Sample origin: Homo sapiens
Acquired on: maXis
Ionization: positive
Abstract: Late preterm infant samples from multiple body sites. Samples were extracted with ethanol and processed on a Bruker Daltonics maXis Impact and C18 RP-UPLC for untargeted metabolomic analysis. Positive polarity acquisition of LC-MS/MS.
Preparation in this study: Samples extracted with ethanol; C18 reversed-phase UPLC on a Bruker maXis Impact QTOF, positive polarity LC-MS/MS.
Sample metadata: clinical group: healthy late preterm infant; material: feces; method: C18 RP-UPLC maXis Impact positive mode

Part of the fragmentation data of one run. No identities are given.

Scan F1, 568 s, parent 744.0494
strong (>30%): 115.076 117.091 157.122 175.132 233.173 313.198 389.252 447.292 505.333 563.375 621.416 679.458
medium (5-30%): 87.045 99.080 157.104 186.124 215.163 255.154 311.183 331.207 371.239 387.233 390.253 445.276 448.294 487.322 503.316 506.342 561.359 564.382 619.402 680.462 735.488 737.500 738.503 742.500

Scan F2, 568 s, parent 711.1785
strong (>30%): 262.252
medium (5-30%): 87.044 108.087 115.075 117.092 137.107 157.121 175.132 233.175 245.225 250.250 263.256 272.260 280.262 365.136 366.139 516.476 517.480 534.486 535.488 563.373 696.542 709.460
weak (<5%): 99.081 166.127 184.073 186.125 215.145 233.225 389.248 447.290 504.479 505.332 518.493 621.422 679.456

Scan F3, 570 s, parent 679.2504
strong (>30%): 337.103 365.135
medium (5-30%): 184.074 338.107 366.139 677.463
weak (<5%): 367.143

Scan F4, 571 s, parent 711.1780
strong (>30%): 262.252
medium (5-30%): 87.045 99.082 101.060 108.086 115.074 117.092 137.107 157.123 175.133 233.174 245.227 250.251 263.257 272.259 280.265 365.136 366.137 389.247 447.292 504.478 505.332 516.476 517.481 518.488 534.489 563.373 621.419 679.466 709.466
weak (<5%): 166.129 291.212 331.209 535.490 696.546 708.497

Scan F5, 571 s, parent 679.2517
strong (>30%): 337.104 365.135
medium (5-30%): 184.071 338.109 366.140 677.486
weak (<5%): 264.268 367.140

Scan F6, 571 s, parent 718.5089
strong (>30%): 117.092 157.122 175.132 184.073 186.124 262.253 263.255 380.247 389.251 409.267 438.286 447.291 467.311 496.330 505.334 525.351 563.376 621.416 679.461
medium (5-30%): 87.045 108.087 233.174 351.223 371.240 438.793 448.293 467.811 496.829 517.479 525.852 535.490 554.371 554.476 554.868 577.516 583.394

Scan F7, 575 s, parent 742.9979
strong (>30%): 742.997
medium (5-30%): 87.045 260.236 740.564 741.489
weak (<5%): 99.080 115.075 117.091 157.121 175.134 184.073 200.118 203.126 229.143 233.171 261.168 261.240 389.254 417.244 475.288 505.345 525.348 533.322 542.491 560.506 563.376 621.416 679.460 680.467 719.495 719.981 722.555 737.510 739.506 739.572 740.507

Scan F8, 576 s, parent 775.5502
strong (>30%): 115.076 117.091 157.103 157.122 175.132 186.124 233.174 389.249 447.292 505.334 563.376 621.418 679.454 737.504
medium (5-30%): 81.031 99.081 108.086 215.146 255.156 291.216 313.198 331.209 371.240 387.233 390.254 429.279 445.275 448.297 503.315 506.336 561.355 564.375 619.400 622.415 680.462 738.504

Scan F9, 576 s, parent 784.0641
strong (>30%): 117.091 157.104 157.122 175.133 186.123 233.174 389.251 447.292 505.334 563.375 621.419 679.459 737.502
medium (5-30%): 87.044 99.081 115.076 184.072 215.144 244.166 260.238 273.186 291.215 313.197 331.207 371.235 390.249 448.297 503.321 506.337 564.379 570.526 588.537 622.421 680.461 738.513 781.470

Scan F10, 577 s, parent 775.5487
strong (>30%): 115.075 117.092 157.122 175.133 233.175 389.249 447.292 505.333 563.376 621.417 679.459 737.503
medium (5-30%): 81.033 87.045 99.081 108.085 137.107 157.104 176.136 186.124 215.147 291.217 313.199 331.208 371.240 387.236 390.252 445.277 448.294 503.317 506.334 561.357 564.381 622.422 680.457 738.504

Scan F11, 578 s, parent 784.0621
strong (>30%): 115.076 117.092 157.104 157.122 175.133 186.124 233.175 331.208 389.250 447.292 505.333 563.373 621.418 679.455 737.501
medium (5-30%): 87.045 99.080 215.145 244.165 260.239 273.185 291.216 313.199 371.240 390.256 429.283 445.274 448.294 503.322 506.338 561.360 564.378 619.400 622.417 680.462 738.502

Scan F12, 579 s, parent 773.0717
strong (>30%): 115.076 117.091 157.122 175.133 186.124 233.174 389.250 447.292 505.331 563.375 621.417 679.458 737.500
medium (5-30%): 81.033 87.046 99.081 108.086 137.107 157.105 291.216 313.198 331.208 371.241 387.235 390.253 445.278 448.292 503.317 506.338 561.358 564.379 619.403 622.422 680.467 738.508 771.521

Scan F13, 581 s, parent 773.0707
strong (>30%): 115.076 117.091 157.121 175.132 233.174 387.235 389.251 447.293 505.333 563.376 621.415 679.458 737.502 771.517
medium (5-30%): 81.032 87.046 99.081 108.086 157.105 186.124 215.156 291.215 313.199 331.210 371.236 445.278 448.297 503.319 506.340 561.360 564.380 619.404 622.421 677.445 680.467 738.508

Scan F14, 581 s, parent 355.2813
strong (>30%): 355.283
medium (5-30%): 105.033

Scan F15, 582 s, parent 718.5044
strong (>30%): 117.091 175.132 184.075 233.173 264.269 389.252 409.265 438.289 438.787 447.292 467.306 496.328 505.335 525.852 563.376 679.460
medium (5-30%): 99.080 108.085 157.107 186.123 252.271 265.269 313.200 331.206 342.222 351.225 380.246 380.753 409.767 506.338 518.495 525.352 536.496 554.372 583.897 621.414

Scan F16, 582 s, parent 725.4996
strong (>30%): 725.498
medium (5-30%): 117.092 175.133 233.178 313.197 380.250 389.250 409.265 438.285 447.293 467.308 496.328 505.333 525.355 554.370 563.375 621.420 679.461
weak (<5%): 99.081 108.088 115.077 157.102 157.121 184.073 186.124 215.146 262.251 351.226 371.240 409.772 438.787 467.807 525.854 583.385 622.418 723.335

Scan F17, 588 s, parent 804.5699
strong (>30%): 115.075 117.091 157.121 175.133 233.174 389.251 447.291 505.334 563.376 621.418 679.460
medium (5-30%): 81.032 87.045 99.081 108.087 137.107 157.106 186.125 215.145 313.197 331.208 371.240 390.254 448.299 503.317 506.335 561.358 564.377 622.422 677.445 680.463 737.503 738.506 795.542 796.548 802.889

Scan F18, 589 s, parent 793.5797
strong (>30%): 87.046 99.081 108.086 115.077 117.091 137.108 157.122 175.133 233.174
medium (5-30%): 79.067 101.060 101.097 116.080 133.084 158.127 159.137 166.127 176.135 195.148 204.151 215.163 231.159 251.184 291.219 309.231 349.257 367.268 425.311 483.353 505.326 737.499 791.569
weak (<5%): 173.116 186.123 193.147 680.460

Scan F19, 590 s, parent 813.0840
strong (>30%): 115.076 117.091 157.106 157.122 175.133 186.123 233.175 389.249 447.292 505.334 563.376 564.381 621.419 622.418 679.458 680.463 737.498 795.549
medium (5-30%): 87.046 99.081 176.136 215.146 244.165 273.185 291.213 313.194 331.210 371.240 390.254 448.298 503.316 506.337 561.358 619.404 738.503 796.548

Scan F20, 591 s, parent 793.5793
strong (>30%): 99.080 108.087 115.076 117.091 137.108 157.123 175.133 233.175
medium (5-30%): 79.066 87.044 101.096 116.082 118.095 159.139 166.126 173.117 176.135 195.151 204.151 215.165 234.181 251.185 291.213 309.227 337.109 367.268 409.263 425.312 791.567
weak (<5%): 81.033 81.071 97.064 146.113 349.258 467.306 483.349

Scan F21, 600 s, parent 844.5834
strong (>30%): 844.583
medium (5-30%): 117.091 175.132 389.251 447.294 505.331 563.377 621.416 679.460
weak (<5%): 81.032 87.045 99.081 115.077 157.104 157.122 186.124 206.139 215.145 233.174 244.165 273.189 313.196 331.215 371.245 390.251 448.296 506.336 564.376 619.400 622.423 677.443 680.466 737.503 738.506 795.552 796.542

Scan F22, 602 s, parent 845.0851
strong (>30%): 845.085
medium (5-30%): 389.250 447.293 505.334 563.374 621.417 679.461 843.575
weak (<5%): 81.033 99.082 115.074 117.092 157.103 157.123 175.132 186.124 215.145 233.174 244.165 273.185 302.210 313.199 331.212 371.240 390.254 445.283 448.297 503.321 506.337 564.380 622.418 680.464 737.497 738.503 795.550 796.551

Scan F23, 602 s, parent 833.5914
strong (>30%): 99.081 115.076 117.092 157.105 157.123 175.133 233.175 389.251 447.294 505.335 563.376 621.414 679.456 737.500 795.541
medium (5-30%): 81.032 87.045 108.087 137.107 186.122 215.148 291.216 313.199 331.210 371.236 390.253 445.277 448.299 503.319 506.338 564.379 622.421 680.458 738.503 796.546 830.063

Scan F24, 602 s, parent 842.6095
strong (>30%): 99.081 115.076 117.091 157.105 157.121 175.133 186.124 215.147 233.176 313.200 389.251 447.290 505.333 506.338 561.360 563.376 564.380 621.415 622.419 679.459 680.465 737.501 738.505 795.543
medium (5-30%): 235.160 244.164 273.188 291.216 331.210 371.241 390.256 445.278 448.295 503.316 619.406 796.544

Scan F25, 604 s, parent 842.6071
strong (>30%): 117.091 157.122 175.132 186.124 215.146 233.174 389.251 447.291 505.334 563.376 621.419 679.460 737.503 795.545
medium (5-30%): 81.034 99.081 115.075 157.108 244.165 273.186 291.217 313.196 331.211 332.206 371.242 390.254 445.271 503.312 506.337 561.357 564.377 619.408 622.418 680.464 738.512 796.548

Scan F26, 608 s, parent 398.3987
strong (>30%): 81.071 85.102 95.087 97.101 109.101 111.080 111.120 114.092 115.962 121.100 133.974 135.118 147.117 149.132 159.116 363.359 380.390 381.396 396.456
medium (5-30%): 324.360

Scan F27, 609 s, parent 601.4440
strong (>30%): 317.172 411.361
medium (5-30%): 318.176 412.365 601.445
weak (<5%): 413.367 599.427

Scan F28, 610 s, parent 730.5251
strong (>30%): 87.045 99.082 108.087 115.076 117.091 137.108 157.122 166.128 175.132 233.175 505.334
medium (5-30%): 81.033 97.064 101.097 176.139 186.124 195.149 215.146 224.169 234.177 291.217 313.201 331.206 389.249 447.289 448.296 487.324 506.332 545.362 563.374 564.374 621.418 622.419 679.456 680.476 728.503

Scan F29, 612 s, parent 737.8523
strong (>30%): 99.082 117.091 175.133 186.124 233.175 380.247 389.253 409.267 409.770 438.288 438.792 447.289 467.309 467.811 496.333 496.833 505.334 525.352 525.855 554.374 563.377 621.421 679.459
medium (5-30%): 115.078 157.103 157.119 215.145 313.200 322.204 331.205 351.227 371.239 448.294 583.389 583.898 680.468

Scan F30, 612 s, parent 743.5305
strong (>30%): 117.092 175.132 389.250 409.266 438.286 447.292 467.311 496.331 505.337 525.350 621.417 679.460 737.499
medium (5-30%): 99.081 108.085 115.075 157.105 186.122 203.092 232.115 233.176 313.192 351.225 371.243 380.244 400.259 429.283 438.786 448.297 496.831 525.853 554.375 563.371 583.390 680.468 738.512

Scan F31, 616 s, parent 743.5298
strong (>30%): 87.045 99.083 115.073 117.091 157.121 175.134 186.125 203.094 233.174 313.199 342.216 351.224 380.242 380.748 389.251 409.270 409.763 438.288 439.289 447.289 467.310 467.816 496.329 496.830 505.333 525.354 525.854 554.372 554.871 563.372 621.415 622.420 679.462 737.508
medium (5-30%): 331.211 738.513

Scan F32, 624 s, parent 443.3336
strong (>30%): 443.334
medium (5-30%): 179.066 259.036 315.096 343.165 389.170
weak (<5%): 333.106 441.323

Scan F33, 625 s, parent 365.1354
strong (>30%): 365.135
medium (5-30%): 147.114 243.096
weak (<5%): 107.085

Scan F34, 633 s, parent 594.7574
strong (>30%): 87.045 108.087 115.075 117.091 137.108 157.122 166.128 175.133 233.174 505.332
medium (5-30%): 79.067 99.081 101.096 142.940 175.113 176.137 186.124 215.151 224.167 234.179 273.173 291.217 313.198 331.210 371.239 389.250 390.253 429.279 447.294 448.298 503.315 506.340 563.376 564.387
weak (<5%): 100.085 173.119

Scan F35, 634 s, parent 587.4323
strong (>30%): 117.091 264.268 282.281 558.015
medium (5-30%): 87.045 99.083 105.033 108.086 115.076 157.120 175.132 233.177 252.270 261.146 265.271 333.199 393.965 455.992 476.002 552.518 559.022 570.522 571.541

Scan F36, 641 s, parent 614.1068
strong (>30%): 87.045 99.081 108.086 117.091 137.107 157.122 175.133 233.174 389.253 447.290 505.330 563.375
medium (5-30%): 59.053 79.066 81.033 115.075 118.093 158.128 166.128 173.118 186.123 195.149 215.164 255.157 291.215 313.199 331.208 371.236 429.285 445.277 448.301 487.323 503.321 506.334 561.363 564.376

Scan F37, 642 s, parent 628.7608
strong (>30%): 628.760
medium (5-30%): 117.092 155.079 174.072 203.093 232.112 233.111 249.062 261.135 307.103 317.169 365.147 389.252 447.290 481.234 505.336 563.375 621.418
weak (<5%): 175.068 175.131 204.090 209.030 247.045 251.057 290.156 371.243 380.244 409.272 423.190 438.287 448.296 467.309 539.276 597.313

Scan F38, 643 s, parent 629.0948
strong (>30%): 629.095
medium (5-30%): 155.079 174.072 203.093 232.113 249.062 389.249 447.291 505.331 563.375 621.415
weak (<5%): 117.090 175.071 175.133 204.091 207.016 209.032 233.113 233.174 247.045 251.058 261.132 262.133 307.103 317.172 365.145 380.247 409.272 409.764 438.288 467.309 496.329 525.348 539.275 597.316 622.421

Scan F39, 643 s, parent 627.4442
strong (>30%): 624.033
medium (5-30%): 99.081 115.076 117.092 155.078 174.073 175.071 175.133 203.093 204.090 232.115 233.112 233.175 249.064 261.135 262.132 313.199 331.208 371.237 380.246 389.252 409.266 409.767 438.291 447.291 467.313 496.332 505.334 525.346 539.262 542.005 563.374 597.311 621.418 625.035 625.501

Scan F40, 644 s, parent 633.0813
strong (>30%): 174.071 203.092 209.032 249.060 307.104 563.374 621.419 629.429 629.767 630.096
medium (5-30%): 117.091 155.078 175.069 183.077 204.089 207.016 232.112 233.111 247.047 251.057 261.135 289.094 290.157 305.087 365.145 389.253 423.190 447.289 481.229 505.332 539.272 564.378 597.313 622.422 629.099 630.431
